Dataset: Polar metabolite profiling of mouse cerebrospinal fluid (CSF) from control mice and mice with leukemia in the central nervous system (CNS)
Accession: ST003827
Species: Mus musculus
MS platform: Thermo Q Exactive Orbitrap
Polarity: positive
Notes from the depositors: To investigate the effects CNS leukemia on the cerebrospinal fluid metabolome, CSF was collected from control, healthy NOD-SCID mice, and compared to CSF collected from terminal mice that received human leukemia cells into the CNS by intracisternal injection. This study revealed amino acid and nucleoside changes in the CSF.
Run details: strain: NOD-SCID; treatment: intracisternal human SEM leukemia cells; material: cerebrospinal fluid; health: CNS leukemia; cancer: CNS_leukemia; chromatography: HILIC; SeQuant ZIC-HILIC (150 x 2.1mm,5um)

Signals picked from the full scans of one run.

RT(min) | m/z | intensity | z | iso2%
7.33 | 320.133 | 6.3e5 | - | -
7.33 | 121.087 | 5.8e5 | - | -
7.33 | 154.097 | 5.5e5 | - | -
7.33 | 241.117 | 5.0e5 | - | -
7.33 | 375.091 | 4.7e5 | - | -
7.33 | 520.129 | 3.9e5 | - | -
7.33 | 326.086 | 3.2e5 | - | -
7.36 | 402.057 | 1.3e6 | - | -
7.36 | 326.107 | 7.9e5 | - | -
7.36 | 122.080 | 7.7e5 | - | -
7.36 | 278.123 | 4.3e5 | - | -
7.39 | 354.139 | 5.8e5 | - | -
7.41 | 160.097 | 1.3e6 | - | -
7.41 | 242.157 | 7.0e5 | - | -
7.41 | 161.055 | 4.4e5 | - | -
7.41 | 217.118 | 3.4e5 | - | -
7.44 | 384.152 | 2.1e6 | - | -
7.44 | 322.076 | 1.8e6 | - | -
7.44 | 378.139 | 1.1e6 | - | -
7.44 | 194.102 | 4.9e5 | - | -
7.44 | 345.128 | 4.9e5 | - | -
7.44 | 293.086 | 3.2e5 | - | -
7.46 | 166.097 | 2.1e6 | - | -
7.46 | 269.112 | 1.5e6 | - | -
7.46 | 268.128 | 1.2e6 | - | -
7.46 | 127.086 | 1.1e6 | - | -
7.46 | 157.097 | 7.6e5 | - | -
7.46 | 148.087 | 5.9e5 | - | -
7.46 | 207.057 | 4.7e5 | - | -
7.46 | 214.118 | 4.6e5 | - | -
7.46 | 177.066 | 4.5e5 | - | -
7.46 | 174.095 | 4.3e5 | - | -
7.46 | 211.107 | 3.8e5 | - | -
7.46 | 256.128 | 3.6e5 | - | -
7.46 | 144.085 | 2.9e5 | - | -
7.46 | 132.102 | 2.9e5 | - | -
7.46 | 210.087 | 2.7e5 | - | -
7.46 | 332.144 | 2.3e5 | - | -
7.49 | 382.133 | 1.6e6 | - | -
7.49 | 390.119 | 4.4e5 | - | -
